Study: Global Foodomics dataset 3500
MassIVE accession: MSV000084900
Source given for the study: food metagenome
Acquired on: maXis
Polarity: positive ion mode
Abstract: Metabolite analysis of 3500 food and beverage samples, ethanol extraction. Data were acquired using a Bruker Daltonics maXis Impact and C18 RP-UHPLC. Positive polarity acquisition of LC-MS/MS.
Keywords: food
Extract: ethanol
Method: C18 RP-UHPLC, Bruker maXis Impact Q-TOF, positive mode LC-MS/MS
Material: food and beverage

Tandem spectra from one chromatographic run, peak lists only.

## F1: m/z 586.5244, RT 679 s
(306.2832 100) (307.2867 22) (324.2923 25) (325.2976 5)

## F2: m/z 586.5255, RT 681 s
(306.2824 100) (307.2850 25) (324.2931 23) (325.2972 6)

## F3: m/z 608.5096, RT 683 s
(325.2155 11) (608.5076 100)

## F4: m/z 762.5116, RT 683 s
(120.9675 29) (145.9980 7) (164.0105 90) (184.0744 20)
(263.2384 5) (307.2598 7) (439.2298 7) (440.2282 6)
(457.2392 5) (526.3549 5) (599.5148 45) (600.5073 20)
(621.4919 81) (622.4932 24) (623.5026 8) (639.4886 6)
(719.4727 50) (720.4767 19) (759.4873 5) (762.5126 100)

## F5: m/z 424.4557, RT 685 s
(117.9611 2) (172.1689 11) (200.2036 11) (228.2329 4)
(256.2658 4) (424.4567 100)

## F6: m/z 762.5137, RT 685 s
(120.9675 15) (145.9997 6) (164.0098 98) (184.0741 20)
(264.2469 4) (439.2301 7) (440.2318 6) (457.2310 6)
(458.2452 4) (599.5082 39) (600.5215 22) (621.4921 75)
(622.4929 40) (623.5062 4) (639.5007 5) (719.4665 42)
(720.4751 21) (721.4822 4) (762.5107 100)

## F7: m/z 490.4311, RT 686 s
(147.0830 6) (149.0975 9) (153.0911 5) (165.0932 22)
(207.1031 100) (208.1076 11) (473.3988 5) (487.3626 6)

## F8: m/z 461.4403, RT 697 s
(111.0470 11) (151.0783 3) (461.4416 100)

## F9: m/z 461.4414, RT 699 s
(85.1034 4) (111.0450 15) (115.9656 5) (461.4412 100)

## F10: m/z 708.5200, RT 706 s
(439.2106 13) (495.2714 69) (496.2732 22) (551.3352 87)
(552.3405 33) (553.3473 4) (607.3972 100) (608.4005 40)
(609.4036 8) (639.5007 4) (663.4597 89) (664.4643 45)
(665.4698 12)

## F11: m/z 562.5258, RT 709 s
(282.2826 28) (283.2863 7) (300.2903 5) (306.2818 100)
(307.2842 25) (324.2936 19) (325.2937 5) (559.5181 7)

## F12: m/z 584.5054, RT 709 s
(133.9763 5) (306.2838 24) (307.2655 3) (308.2997 16)
(309.2828 4) (324.2893 7) (326.3125 7) (584.5073 100)

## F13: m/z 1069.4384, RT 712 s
(133.0917 12) (153.1286 4) (161.1345 4) (163.1490 5)
(177.1142 6) (195.1262 5) (245.2291 9) (263.2401 15)
(264.2408 5) (281.2514 5) (283.1792 6) (307.2668 100)
(308.2707 22) (309.2787 8) (567.4052 4) (777.6005 4)
(821.6208 11) (822.6139 9) (860.5239 6) (865.6416 4)
(1067.8010 6) (1069.4404 56)

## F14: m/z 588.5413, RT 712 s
(306.2833 100) (307.2874 25) (308.3005 41) (309.3001 9)
(324.2927 22) (326.3102 10) (327.3118 7) (585.4948 4)

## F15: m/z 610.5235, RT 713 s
(262.2529 8) (328.2669 4) (610.5236 100)

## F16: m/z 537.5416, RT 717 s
(281.2983 14) (282.2826 100) (283.2856 17) (299.3085 23)
(300.3131 4)

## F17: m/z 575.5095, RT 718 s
(81.0700 5) (95.0878 13) (107.0845 5) (109.1031 14)
(117.9569 5) (123.1182 9) (137.1351 12) (147.1165 5)
(151.1503 5) (239.2389 8) (263.2370 15) (575.5085 100)

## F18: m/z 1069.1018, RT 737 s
(89.0610 8) (133.0865 10) (151.1520 6) (177.1101 5)
(195.1258 7) (239.1511 7) (245.2308 12) (263.2366 18)
(264.2423 6) (307.2663 100) (308.2701 28) (309.2788 6)
(333.2769 4) (541.3747 4) (821.6153 6) (822.6149 6)
(861.0361 4) (865.6387 5) (1069.0959 36)

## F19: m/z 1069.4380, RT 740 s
(121.1049 4) (133.0895 7) (161.1326 6) (165.1253 4)
(177.1125 5) (195.1212 4) (239.1514 5) (245.2282 8)
(263.2390 17) (307.2663 100) (308.2734 17) (309.2731 7)
(611.4184 4) (821.6060 10) (822.6181 8) (865.6490 10)
(1067.4150 5) (1069.4285 39)

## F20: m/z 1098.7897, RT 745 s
(89.0598 4) (123.1188 6) (133.0878 9) (177.1119 8)
(239.1564 6) (245.2285 14) (263.2388 21) (264.2395 5)
(283.1748 7) (307.2657 100) (308.2710 22) (309.2736 9)
(349.1843 4) (585.3905 4) (629.4162 4) (883.5999 4)
(1096.8138 6) (1098.7872 66)

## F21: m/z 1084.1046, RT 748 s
(133.0873 17) (147.1174 6) (179.1460 6) (195.1272 7)
(239.1508 9) (245.2225 7) (263.2391 19) (307.2665 100)
(308.2697 23) (821.6133 7) (865.6367 8) (1084.1039 63)

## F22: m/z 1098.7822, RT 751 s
(97.1050 6) (133.0887 18) (195.1234 10) (239.1536 6)
(245.2275 14) (263.2382 29) (264.2446 9) (281.2455 7)
(283.1787 12) (307.2660 100) (308.2676 23) (629.4269 7)
(875.5657 7) (904.5533 5) (905.0566 5) (1053.6907 6)
(1095.1296 5) (1096.7843 7) (1097.2676 5) (1098.7831 74)

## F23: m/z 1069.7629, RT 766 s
(89.0614 7) (95.0879 6) (123.1176 6) (133.0877 19)
(239.1447 5) (245.2290 15) (263.2380 30) (264.2426 6)
(281.2441 6) (283.1824 6) (305.2539 5) (307.2664 100)
(308.2703 21) (309.2847 5) (351.2887 7) (750.9632 5)
(777.5975 7) (821.6226 7) (860.5045 10) (865.6496 5)
(1068.0968 6) (1069.7637 80)

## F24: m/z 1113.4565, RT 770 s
(109.1032 5) (133.0859 13) (163.1501 6) (189.1639 5)
(195.1235 4) (239.1481 7) (245.2292 13) (263.2370 18)
(281.2486 6) (283.1693 4) (307.2653 100) (308.2635 16)
(327.1975 5) (629.4330 6) (838.5015 6) (926.5632 4)
(1110.7847 5) (1110.8381 4) (1111.2732 6) (1111.8260 9)
(1113.4491 72)

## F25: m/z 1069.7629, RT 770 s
(95.0847 4) (133.0857 12) (165.1290 5) (177.1171 5)
(195.1255 5) (239.1501 6) (245.2277 14) (263.2384 19)
(283.1748 6) (307.2645 100) (308.2690 27) (309.2810 8)
(327.1992 4) (541.3766 4) (821.6157 6) (865.6403 8)
(866.6260 4) (1067.8069 6) (1069.7632 76)

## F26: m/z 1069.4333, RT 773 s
(109.1009 5) (133.0871 8) (151.0999 5) (165.1300 6)
(177.1125 5) (181.1647 5) (239.1494 15) (245.2262 11)
(263.2383 22) (264.2397 6) (289.2563 5) (307.2657 100)
(308.2684 29) (821.6149 11) (822.6188 5) (865.6447 8)
(876.6146 5) (1065.7229 5) (1066.8013 7) (1067.7524 5)
(1067.7881 6) (1069.4241 60)

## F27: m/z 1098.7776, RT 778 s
(133.0869 12) (195.1239 10) (245.2297 13) (263.2345 17)
(264.2375 6) (283.1746 4) (307.2641 100) (308.2680 23)
(309.2679 7) (629.4283 5) (673.4495 6) (904.5408 5)
(905.0549 5) (999.6975 5) (1096.8132 6) (1098.7762 59)

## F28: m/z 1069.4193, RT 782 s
(133.0847 10) (175.1475 5) (177.1061 5) (193.1606 5)
(195.1284 7) (245.2289 10) (263.2368 29) (264.2385 8)
(307.2122 6) (307.2634 100) (308.2679 37) (309.2767 7)
(351.2888 6) (777.5881 6) (821.6251 7) (822.6144 7)
(861.0269 6) (865.6388 6) (866.6398 8) (1065.7701 6)
(1067.7405 6) (1069.4259 70)

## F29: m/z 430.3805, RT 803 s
(149.0970 5) (164.0825 30) (165.0912 100) (166.0943 9)
(430.3798 31)
